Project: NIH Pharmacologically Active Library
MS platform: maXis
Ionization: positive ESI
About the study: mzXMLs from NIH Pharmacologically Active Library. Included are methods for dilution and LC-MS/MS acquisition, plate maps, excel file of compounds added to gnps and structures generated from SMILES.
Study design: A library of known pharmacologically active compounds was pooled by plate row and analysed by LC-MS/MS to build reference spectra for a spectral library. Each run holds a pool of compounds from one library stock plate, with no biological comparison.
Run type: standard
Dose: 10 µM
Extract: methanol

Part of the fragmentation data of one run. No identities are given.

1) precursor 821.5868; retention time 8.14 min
115.0757   9%
158.0920   7%
162.1268   8%
224.1588   8%
252.8806   10%
273.1742   10%
361.3171   8%
461.2856   10%
472.1815   8%
504.3306   10%
523.3148   9%
529.3330   8%
531.6710   8%
556.9018   9%
578.3536   11%
670.3616   7%
679.9083   11%
701.4954   12%
708.3281   7%
795.5231   8%
807.6045   8%
821.5959   100%

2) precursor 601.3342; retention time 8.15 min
98.9809   3%
158.9644   4%
165.0493   3%
214.1271   3%
229.1299   4%
230.1192   3%
276.1588   4%
282.1854   4%
321.9305   3%
329.0836   3%
352.1488   4%
356.7879   3%
374.7612   4%
385.0921   3%
438.8494   3%
497.7551   3%
557.4008   4%
559.4885   3%
587.5227   3%
599.3192   10%
599.3594   5%
601.3415   100%

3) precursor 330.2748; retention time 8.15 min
138.0362   27%
147.0652   21%
170.0965   25%
175.1328   31%
182.0964   21%
184.1136   23%
185.1792   32%
196.8747   22%
202.1147   23%
217.1404   26%
225.1464   21%
233.1666   24%
240.2719   22%
264.1025   26%
269.0615   27%
274.2166   32%
284.8732   27%
300.2361   35%
305.2153   27%
314.2449   100%
315.2474   25%
325.1171   21%

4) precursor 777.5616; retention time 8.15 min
96.9263   9%
114.0893   8%
157.1254   8%
175.1340   7%
212.1048   8%
226.9575   7%
248.1240   7%
275.1121   7%
386.3156   7%
391.3195   7%
424.7876   7%
428.3516   7%
442.1453   7%
451.3118   7%
510.8059   7%
512.6564   8%
552.3273   8%
556.4560   7%
673.9535   10%
706.3699   10%
763.9733   8%
777.5654   100%

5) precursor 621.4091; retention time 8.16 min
168.9381   10%
169.0442   13%
190.9217   15%
214.0077   13%
233.1903   13%
240.9528   14%
265.9559   11%
341.3564   11%
409.1505   14%
424.2011   12%
429.1016   11%
433.2966   11%
449.2339   10%
474.2730   11%
548.7687   11%
577.3277   14%
577.4422   10%
579.3164   10%
618.4135   11%
619.4169   19%
619.4630   19%
621.4160   100%

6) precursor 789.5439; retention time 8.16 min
207.0951   37%
215.0718   30%
223.0904   33%
383.1494   30%
393.1508   36%
401.2923   37%
495.2671   32%
524.8187   33%
552.8560   30%
557.9689   29%
566.3641   29%
570.3927   31%
617.4188   34%
699.4678   31%
729.5261   37%
737.9736   33%
740.9720   31%
769.8434   30%
786.5421   100%
787.0387   44%
787.5576   76%
789.5524   72%

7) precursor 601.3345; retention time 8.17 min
81.0345   3%
214.2644   2%
226.9392   2%
235.0527   2%
242.1879   2%
263.1916   2%
302.8871   2%
313.2588   2%
330.8738   3%
339.0589   2%
344.6562   2%
411.1854   2%
476.9911   3%
494.4931   2%
528.7391   3%
534.3052   2%
557.4080   3%
565.9105   2%
598.8914   3%
599.3179   5%
599.4109   3%
601.3406   100%

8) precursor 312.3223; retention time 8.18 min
102.0902   70%
112.8788   32%
123.0563   35%
125.0915   40%
167.1890   49%
172.1171   38%
182.0887   42%
185.1220   33%
195.1001   32%
207.1058   37%
214.2208   36%
225.1438   44%
230.1981   34%
240.1818   35%
247.1379   34%
250.1508   39%
263.8539   34%
284.2928   35%
294.1837   33%
294.3131   36%
295.1982   34%
312.3236   100%

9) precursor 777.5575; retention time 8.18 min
108.0821   15%
115.0722   15%
156.0000   23%
184.0329   18%
219.1751   17%
221.1390   16%
298.9305   19%
368.1868   15%
408.2083   18%
409.1377   18%
443.1805   16%
497.2676   15%
547.3486   16%
561.4213   16%
573.4067   17%
583.1610   17%
709.1685   27%
747.4564   15%
774.4242   15%
775.0170   20%
775.4160   18%
777.5647   100%

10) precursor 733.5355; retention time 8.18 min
111.0844   5%
115.0824   5%
156.0472   5%
174.9988   5%
223.1562   5%
227.1960   7%
251.8093   5%
279.1449   5%
391.2520   6%
393.3228   5%
475.2887   5%
494.0108   5%
633.3422   6%
641.9365   5%
692.4330   6%
703.9083   5%
709.5593   5%
730.9895   8%
731.2909   7%
731.4879   9%
731.8508   5%
733.5432   100%

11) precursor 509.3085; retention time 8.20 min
125.1359   7%
155.0493   10%
251.0077   7%
286.1886   8%
313.8050   7%
318.7842   7%
343.8141   8%
346.0838   7%
355.2149   7%
355.3349   7%
361.3254   7%
367.2744   8%
375.1625   8%
375.2049   8%
386.2965   9%
470.1562   7%
487.5202   7%
504.2109   8%
506.8019   8%
507.3382   19%
507.3776   9%
509.3139   100%

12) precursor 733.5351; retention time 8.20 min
115.0482   15%
127.1500   12%
158.1151   11%
158.9622   12%
162.0840   10%
211.0991   9%
218.8010   11%
247.0877   13%
248.1463   10%
249.1601   9%
314.3658   10%
487.9906   14%
493.3163   12%
564.3583   12%
581.8590   10%
593.1962   11%
625.9255   12%
648.3566   11%
650.6088   10%
656.4041   10%
699.4793   10%
733.5451   100%

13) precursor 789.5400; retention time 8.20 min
114.0852   10%
129.9898   14%
162.0967   11%
207.1031   13%
233.0879   16%
279.0867   36%
280.0923   10%
293.2384   10%
297.1114   19%
337.0949   12%
454.2516   10%
454.2856   10%
565.2853   12%
566.3033   12%
607.3915   15%
617.4045   16%
674.4996   11%
677.4258   12%
729.5154   10%
786.5830   15%
787.0482   18%
789.5490   100%

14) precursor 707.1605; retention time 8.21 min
141.1120   46%
145.0905   56%
175.9505   46%
197.1487   58%
205.8844   51%
207.0427   54%
219.0572   49%
223.0640   77%
234.1922   50%
282.0547   46%
287.0074   50%
301.0593   52%
320.6609   63%
321.3063   57%
326.6981   49%
364.1723   64%
366.3709   67%
371.3441   57%
495.2652   96%
538.5691   47%
692.8414   48%
705.4893   100%

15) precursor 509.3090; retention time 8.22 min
91.0553   18%
131.0827   12%
143.0644   20%
151.1385   18%
184.8869   22%
195.1054   16%
200.8660   18%
224.1501   14%
243.2232   20%
254.8692   14%
267.8159   13%
269.1138   20%
352.2087   15%
371.1635   14%
407.2311   13%
407.2673   16%
435.3417   15%
447.3167   13%
487.4538   17%
506.3508   18%
507.3214   45%
509.3132   100%

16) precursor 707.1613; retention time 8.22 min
97.0714   9%
131.0463   7%
175.0749   8%
177.1219   8%
184.8896   7%
206.9938   7%
226.9542   12%
270.9851   8%
274.9702   8%
275.1254   8%
299.0570   14%
301.1400   7%
338.3369   7%
355.0698   8%
357.0598   7%
357.1904   8%
512.3232   8%
513.0082   10%
685.4943   10%
705.4666   12%
705.5214   15%
707.1624   100%

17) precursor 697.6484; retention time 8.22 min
105.0677   11%
185.9276   10%
223.0607   16%
236.9352   10%
239.0569   11%
249.0562   10%
267.0008   16%
268.0016   13%
285.0096   20%
286.1176   11%
297.0850   12%
299.0630   17%
341.0143   14%
355.0753   19%
359.0237   12%
360.3257   100%
361.3257   23%
394.2544   12%
581.4696   11%
582.0601   13%
644.4241   10%
695.4314   13%

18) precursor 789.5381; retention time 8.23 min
205.0996   14%
207.1044   20%
235.0919   23%
249.1755   15%
279.0841   39%
297.2222   14%
364.2251   14%
397.2716   14%
464.2618   15%
505.2734   20%
521.1594   14%
556.9024   16%
565.3038   23%
617.3958   20%
678.4395   16%
729.5282   20%
730.5367   17%
786.5800   18%
787.5629   22%
787.6057   14%
788.0191   15%
789.5454   100%

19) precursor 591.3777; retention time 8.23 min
95.0850   15%
145.1047   13%
148.1389   14%
161.0895   16%
162.1421   19%
165.0468   15%
213.0744   17%
214.0923   16%
279.1645   14%
309.1434   16%
320.8638   14%
336.7791   16%
339.2600   14%
369.1570   15%
379.2904   17%
479.2605   21%
509.2762   14%
546.3670   14%
588.5462   16%
589.4070   18%
589.4388   21%
591.3788   100%

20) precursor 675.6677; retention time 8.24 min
114.0908   20%
128.1091   11%
135.1159   39%
139.1132   14%
149.1320   14%
163.1447   16%
177.1629   12%
178.1768   11%
193.0879   16%
198.1887   12%
201.0578   11%
205.0768   11%
235.0883   11%
239.0962   16%
239.1215   18%
265.1710   12%
303.2985   15%
321.3112   20%
322.3256   13%
338.3395   100%
339.3410   22%
673.4614   12%

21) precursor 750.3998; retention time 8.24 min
147.1168   4%
206.0956   7%
231.1318   4%
387.1994   8%
414.2740   5%
447.1492   5%
463.2117   4%
489.1933   4%
521.2183   5%
631.4241   8%
653.3191   12%
693.3450   21%
694.3437   17%
695.3371   13%
696.3520   4%
709.3785   100%
710.3856   62%
710.8525   5%
711.3814   54%
712.3822   20%
713.3853   7%
748.4982   4%

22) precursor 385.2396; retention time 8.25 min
95.0932   8%
102.0127   28%
118.9756   19%
143.9729   8%
144.0947   8%
160.9961   100%
162.0001   8%
171.1078   11%
193.8840   8%
197.1904   8%
210.1297   8%
227.1728   7%
235.2165   7%
261.2606   9%
273.1212   76%
274.1213   7%
275.1122   14%
276.1034   8%
296.3273   7%
301.2436   9%
367.2893   10%
385.2441   15%

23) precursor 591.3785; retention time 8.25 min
90.9243   17%
97.9480   17%
139.0752   18%
167.0730   22%
171.0766   20%
175.0394   18%
185.1170   17%
193.0428   17%
195.0553   16%
213.0700   31%
229.0577   21%
253.8819   18%
267.1193   20%
285.1454   17%
351.1337   21%
479.2596   20%
485.3511   17%
535.3400   17%
589.3779   27%
589.4279   24%
589.8457   18%
591.3821   100%

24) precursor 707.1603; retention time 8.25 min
119.0488   47%
141.1497   42%
223.0608   40%
226.9449   44%
245.1266   55%
260.8297   39%
276.1630   42%
281.0532   44%
282.0484   47%
299.0677   49%
304.1593   46%
327.0828   43%
343.0207   51%
359.0774   55%
361.0035   43%
374.1720   41%
468.2974   42%
551.3223   52%
641.9359   59%
643.4291   49%
662.4548   44%
705.4996   100%

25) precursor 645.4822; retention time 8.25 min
101.0670   58%
133.9812   61%
137.0139   74%
147.1135   64%
149.1313   70%
184.9816   99%
189.0754   83%
212.1397   64%
224.0994   67%
233.1849   58%
235.0609   68%
242.1318   70%
251.1083   61%
331.1739   59%
345.1843   77%
367.3389   62%
478.2780   64%
520.3190   100%
535.4782   64%
575.4236   62%
641.6028   64%
643.3887   61%

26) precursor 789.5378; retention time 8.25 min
161.0986   19%
202.1176   14%
207.1007   25%
209.1182   14%
218.0830   14%
234.2164   18%
235.0962   20%
236.0956   14%
251.0810   18%
279.0862   44%
297.0903   21%
408.2639   14%
505.2884   26%
506.2753   17%
617.4031   22%
729.5131   27%
730.5272   35%
786.5338   26%
786.5717   17%
787.0424   23%
788.0283   14%
789.5436   100%

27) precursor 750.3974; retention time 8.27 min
251.0864   4%
269.0958   4%
387.2103   5%
388.2123   5%
441.2931   6%
487.1750   6%
487.3480   4%
489.1700   5%
489.2039   4%
631.4207   5%
632.4324   4%
653.3113   5%
655.3289   7%
693.3493   20%
694.3417   9%
695.3512   16%
696.3488   6%
709.2769   5%
709.3776   100%
710.3804   47%
711.3801   47%
712.3809   22%

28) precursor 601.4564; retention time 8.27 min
129.9814   6%
184.8922   7%
201.1875   6%
235.1034   7%
265.1579   6%
270.8633   8%
284.8160   6%
313.3392   6%
328.1629   25%
329.1640   14%
347.1912   7%
404.6843   6%
438.3199   8%
445.3358   6%
514.7720   6%
544.0184   7%
563.5160   7%
582.3766   8%
598.3788   6%
598.9242   7%
599.3724   7%
601.4651   100%

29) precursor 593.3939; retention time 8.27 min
113.0923   33%
122.0996   38%
139.0717   33%
140.1346   43%
149.0572   37%
167.0729   32%
184.8884   50%
193.0488   59%
195.0691   61%
213.0718   46%
217.0780   36%
309.8784   36%
364.9773   41%
383.0987   33%
407.7491   35%
421.2628   50%
447.8132   40%
479.2614   76%
497.3021   50%
550.3223   34%
591.3737   100%
591.5965   34%

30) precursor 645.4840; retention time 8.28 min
66.9660   93%
121.0528   73%
142.8525   78%
145.1046   77%
157.1053   80%
235.0678   87%
255.2377   100%
291.1190   72%
327.0538   72%
401.7149   90%
431.3762   75%
548.2884   73%
564.7025   73%
565.4312   68%
595.7186   77%
603.4016   68%
609.4426   73%
631.4839   80%
642.4271   72%
643.3616   88%
643.5044   83%
643.7720   87%
